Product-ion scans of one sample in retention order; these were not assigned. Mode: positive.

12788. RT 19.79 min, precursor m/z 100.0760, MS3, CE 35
(100.076,999);
(56.050,444);
(82.065,103);
(55.054,84);
(51.061,47);
(52.583,45)

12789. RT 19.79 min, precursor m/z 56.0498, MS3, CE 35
(56.050,999);
(53.105,196)

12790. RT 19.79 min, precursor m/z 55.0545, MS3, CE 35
(50.471,999);
(51.943,855)

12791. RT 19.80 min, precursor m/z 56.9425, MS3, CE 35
(55.935,999);
(56.942,755)

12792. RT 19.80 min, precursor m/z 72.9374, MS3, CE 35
(72.937,999);
(55.935,419);
(65.398,109)

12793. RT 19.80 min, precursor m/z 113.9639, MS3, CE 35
(72.937,999);
(75.583,122);
(87.388,112);
(69.874,106);
(68.119,102);
(50.702,101);
(110.171,100);
(93.195,98);
(103.181,98);
(55.540,94);
(67.903,94);
(112.123,93);
(97.196,91);
(74.891,91);
(70.028,89);
(63.519,89);
(90.540,89);
(101.632,88)

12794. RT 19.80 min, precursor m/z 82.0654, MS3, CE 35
(55.055,999);
(82.066,807)

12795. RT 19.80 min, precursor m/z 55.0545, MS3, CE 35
(52.846,999);
(51.715,944)

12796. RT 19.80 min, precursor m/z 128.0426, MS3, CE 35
(128.043,999);
(58.960,279)

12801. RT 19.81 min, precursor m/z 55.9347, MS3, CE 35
(55.935,999);
(50.892,33);
(52.136,28);
(51.586,27)

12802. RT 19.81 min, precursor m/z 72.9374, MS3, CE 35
(72.937,999);
(55.935,421);
(52.500,39);
(52.589,38)

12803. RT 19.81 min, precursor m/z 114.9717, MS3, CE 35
(55.935,999);
(61.614,164);
(72.938,156);
(59.864,144);
(73.235,142);
(51.221,132);
(54.996,127);
(67.912,126);
(55.752,124);
(85.481,124);
(59.654,124);
(85.865,124);
(53.965,123);
(73.569,122);
(64.027,121);
(92.355,121);
(106.073,121);
(68.704,121)

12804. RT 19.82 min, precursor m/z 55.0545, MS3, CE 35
(53.141,999);
(51.215,877);
(50.073,843);
(51.823,840);
(51.187,800)

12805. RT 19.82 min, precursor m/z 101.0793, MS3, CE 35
(101.079,999);
(58.130,803);
(68.818,797);
(78.821,767);
(59.175,740);
(61.477,739);
(79.495,722);
(50.256,721);
(69.802,704);
(73.687,658);
(74.385,654);
(75.320,643);
(97.375,632);
(65.038,631);
(52.492,630);
(68.266,615);
(56.383,606);
(76.948,604)

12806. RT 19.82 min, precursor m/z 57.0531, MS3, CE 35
(51.783,999);
(50.931,940);
(52.149,864);
(57.054,855)

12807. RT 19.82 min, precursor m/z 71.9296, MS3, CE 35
(71.930,999);
(55.935,659);
(66.808,101)

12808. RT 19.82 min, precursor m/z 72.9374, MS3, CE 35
(72.937,999);
(55.935,622)

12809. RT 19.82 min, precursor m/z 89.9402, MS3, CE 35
(72.937,999);
(71.929,310);
(53.555,189);
(63.353,175)

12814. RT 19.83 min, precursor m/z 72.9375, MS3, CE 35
(72.937,999);
(55.935,443);
(57.311,13)

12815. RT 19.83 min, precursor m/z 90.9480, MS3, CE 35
(72.937,999);
(51.859,67);
(56.600,65);
(58.363,64);
(54.783,63);
(61.963,62);
(54.840,59);
(70.831,58);
(59.742,58);
(84.505,58);
(59.675,56);
(71.475,55);
(84.705,55);
(64.534,55);
(56.060,53);
(72.048,53);
(83.686,53);
(61.586,53)

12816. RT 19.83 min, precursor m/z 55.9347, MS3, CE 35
(55.935,999);
(53.542,328);
(52.780,282);
(52.041,280);
(51.533,269)

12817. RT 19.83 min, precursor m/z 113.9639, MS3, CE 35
(72.937,999);
(80.609,29);
(79.220,26);
(61.405,25);
(72.823,24);
(63.884,21)

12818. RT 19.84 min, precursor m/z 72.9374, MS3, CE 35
(72.937,999);
(55.935,377)

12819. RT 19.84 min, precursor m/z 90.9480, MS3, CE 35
(72.937,999);
(61.836,99);
(69.348,89);
(57.068,86);
(66.543,79)

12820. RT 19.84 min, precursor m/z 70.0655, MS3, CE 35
(70.065,999);
(52.112,61);
(62.642,61);
(58.999,60);
(52.950,60);
(65.017,60);
(58.641,59);
(56.891,58);
(67.353,57);
(60.115,56);
(66.445,55);
(65.922,53);
(62.906,52);
(54.458,48)

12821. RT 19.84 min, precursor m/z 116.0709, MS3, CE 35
(92.233,999);
(78.191,896)

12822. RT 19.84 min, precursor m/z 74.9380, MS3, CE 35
(57.935,999);
(54.881,693);
(58.376,553)

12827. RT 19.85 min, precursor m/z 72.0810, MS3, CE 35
(72.081,999);
(57.058,256);
(55.055,188);
(70.065,120);
(56.050,81);
(62.862,66)

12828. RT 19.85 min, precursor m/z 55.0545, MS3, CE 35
(51.259,999);
(51.450,995);
(51.423,977)

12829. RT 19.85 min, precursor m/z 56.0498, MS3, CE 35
(56.050,999)

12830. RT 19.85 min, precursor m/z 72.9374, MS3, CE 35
(50.207,999);
(68.117,958);
(72.938,865);
(50.452,846);
(53.599,834);
(61.890,817);
(65.299,813);
(58.875,783);
(55.071,762)

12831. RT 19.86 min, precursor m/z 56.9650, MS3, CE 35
(56.965,999)

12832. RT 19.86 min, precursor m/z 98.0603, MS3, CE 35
(51.060,999);
(62.062,816);
(63.928,805);
(71.223,790);
(82.350,789);
(69.022,775);
(84.594,772);
(72.618,748);
(80.336,739);
(63.298,735);
(84.975,720);
(55.241,706);
(51.719,703);
(51.927,703);
(91.331,703);
(64.319,701);
(62.441,666);
(81.425,663)

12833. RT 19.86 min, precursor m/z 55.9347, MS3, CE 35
(55.935,999);
(51.376,576)

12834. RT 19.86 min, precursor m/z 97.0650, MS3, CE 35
(53.841,999);
(63.592,954);
(51.719,882);
(61.043,875);
(60.656,849);
(82.680,800);
(81.066,798);
(76.321,784);
(50.962,780);
(53.118,771);
(78.237,770);
(58.739,767);
(72.814,754);
(89.458,742);
(59.741,740);
(59.003,739);
(64.246,732);
(83.713,732)

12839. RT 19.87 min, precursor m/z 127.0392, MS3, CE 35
(127.039,999);
(53.039,97);
(109.028,86);
(55.018,31);
(103.732,18);
(56.547,16);
(53.966,15)

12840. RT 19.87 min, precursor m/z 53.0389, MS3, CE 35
(53.039,999);
(51.024,641)

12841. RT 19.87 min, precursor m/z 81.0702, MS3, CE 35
(53.039,999);
(79.055,484);
(81.070,349);
(66.825,345)

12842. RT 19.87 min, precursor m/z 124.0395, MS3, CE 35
(124.039,999);
(80.050,437);
(78.034,262);
(96.045,110);
(53.810,54);
(53.039,51);
(87.640,50)

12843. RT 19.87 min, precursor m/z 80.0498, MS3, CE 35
(80.050,999);
(53.039,169);
(51.866,22)

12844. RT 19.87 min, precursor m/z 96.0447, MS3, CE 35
(96.045,999);
(78.034,141);
(68.050,92);
(88.849,58);
(74.224,51)

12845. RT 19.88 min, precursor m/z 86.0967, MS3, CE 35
(86.097,999);
(83.137,605)

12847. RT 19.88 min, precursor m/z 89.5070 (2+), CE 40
(72.937,999);
(113.964,781);
(131.974,338);
(87.004,232);
(55.935,199);
(96.010,110);
(99.948,97);
(108.958,83);
(117.959,20);
(98.512,17);
(72.045,16);
(154.991,15);
(71.941,13);
(145.991,12)

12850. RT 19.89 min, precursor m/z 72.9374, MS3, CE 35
(72.937,999);
(55.935,469)

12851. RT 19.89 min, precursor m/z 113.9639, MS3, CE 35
(72.937,999);
(90.948,17);
(50.004,15);
(55.935,13)

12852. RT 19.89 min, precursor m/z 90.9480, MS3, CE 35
(72.937,999)

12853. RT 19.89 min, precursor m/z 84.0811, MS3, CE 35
(84.081,999);
(56.050,446);
(82.065,56);
(55.055,54)

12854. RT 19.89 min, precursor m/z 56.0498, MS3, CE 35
(53.381,999);
(51.104,934);
(50.632,893);
(53.840,883);
(50.869,881);
(51.206,848)

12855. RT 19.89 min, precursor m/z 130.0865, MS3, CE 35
(120.537,999);
(50.816,958);
(61.721,924);
(83.362,895);
(117.451,878);
(125.215,875);
(98.303,873);
(70.027,847);
(57.843,837);
(69.374,831);
(56.543,810);
(77.203,800);
(79.685,796);
(64.106,789);
(50.466,785);
(106.833,766);
(76.820,764);
(82.111,733)

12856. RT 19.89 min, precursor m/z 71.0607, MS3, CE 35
(71.061,999);
(56.037,462);
(55.030,418)

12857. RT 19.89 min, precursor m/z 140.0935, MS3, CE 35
(140.093,999);
(71.061,964);
(116.804,331);
(125.089,328);
(101.631,284);
(74.129,261);
(121.430,252)

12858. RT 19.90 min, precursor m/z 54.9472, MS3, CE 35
(54.947,999);
(51.999,858)

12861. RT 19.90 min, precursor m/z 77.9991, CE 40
(72.937,999);
(55.935,260);
(71.940,42);
(51.198,33)

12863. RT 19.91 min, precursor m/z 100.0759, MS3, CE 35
(100.076,999);
(56.050,435);
(55.055,87);
(82.066,66);
(72.081,53)

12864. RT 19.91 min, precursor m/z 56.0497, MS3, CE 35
(56.050,999);
(56.393,197)

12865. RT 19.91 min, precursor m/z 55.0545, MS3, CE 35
(53.368,999);
(52.396,972);
(50.133,903)

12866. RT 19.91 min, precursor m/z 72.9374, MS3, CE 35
(72.938,999);
(56.536,353);
(53.234,306)

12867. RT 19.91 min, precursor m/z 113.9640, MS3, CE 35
(72.937,999);
(68.622,681)

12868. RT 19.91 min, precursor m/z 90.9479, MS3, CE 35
(71.930,999);
(84.796,994);
(55.529,941);
(58.466,940);
(58.664,916);
(56.882,889);
(61.681,866);
(56.213,853);
(78.109,852);
(65.539,843);
(68.400,831);
(75.655,823);
(53.400,820);
(50.291,800);
(80.038,798);
(65.633,797);
(58.553,794);
(63.908,788)

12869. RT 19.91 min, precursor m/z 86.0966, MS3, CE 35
(86.097,999);
(82.830,212);
(54.567,208);
(61.427,207);
(78.857,207);
(55.808,200);
(59.421,198);
(57.288,191);
(57.298,191);
(66.071,191);
(81.972,190);
(61.203,189);
(78.888,187);
(67.120,181);
(70.789,180);
(61.232,177);
(51.948,173);
(51.642,171)

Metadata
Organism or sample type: Homo sapiens
Instrument: Thermo Fusion Tribrid Orbitrap
Run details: extract: 80% methanol with 0.1% formic acid; material: feces; treatment: defined diet; chromatography: Reversed phase; BEH C18 column (2.1 × 100 mm, 1.7 µm particle size; )
Dataset: Global profiling for human feces
